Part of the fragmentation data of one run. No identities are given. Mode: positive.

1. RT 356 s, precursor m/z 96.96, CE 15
<masses>70.28 58.70 74.59 83.17 92.06</masses>
<heights>100 78 78 63 56</heights>

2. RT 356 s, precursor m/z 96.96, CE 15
<masses>92.32 85.08</masses>
<heights>100 58</heights>

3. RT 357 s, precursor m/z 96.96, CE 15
<masses>54.13 79.82 58.20 52.84</masses>
<heights>100 75 67 47</heights>

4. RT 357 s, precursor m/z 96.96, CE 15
<masses>61.31</masses>
<heights>100</heights>

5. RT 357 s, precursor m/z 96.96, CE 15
<masses>63.89 54.28 82.42 79.99</masses>
<heights>100 89 81 76</heights>

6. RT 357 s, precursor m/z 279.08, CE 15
<masses>201.04 279.08 150.69 201.14 194.06 279.27 235.95 143.73 150.91 195.91 96.00 222.57 95.00 201.35 220.78 84.99 201.34 261.69 128.06 149.90 144.41</masses>
<heights>100 35 12 10 9 9 6 6 6 5 5 4 4 4 4 4 4 4 4 3 3</heights>

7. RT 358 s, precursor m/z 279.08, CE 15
<masses>201.04 279.08 253.62 173.04 171.03 202.04 210.86 172.85 56.03 154.01 201.88 154.06 78.04 203.03 213.88 170.02 221.94 128.06 148.03 151.91 183.03 84.95 146.94 197.90</masses>
<heights>100 90 15 11 8 7 7 7 6 6 5 5 5 5 5 4 4 4 4 4 4 4 3 3</heights>

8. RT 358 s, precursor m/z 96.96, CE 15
<masses>70.43 74.84 80.08</masses>
<heights>100 84 79</heights>

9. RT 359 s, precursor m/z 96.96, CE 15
<masses>53.97 56.06 78.47 66.18 70.06 52.30 78.19</masses>
<heights>100 89 60 57 50 45 45</heights>

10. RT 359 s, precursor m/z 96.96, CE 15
<masses>65.21</masses>
<heights>100</heights>

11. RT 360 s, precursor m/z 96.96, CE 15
<masses>74.02 92.53</masses>
<heights>100 41</heights>

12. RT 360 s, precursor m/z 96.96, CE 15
<masses>71.32</masses>
<heights>100</heights>

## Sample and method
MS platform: Waters SYNAPT G2-S
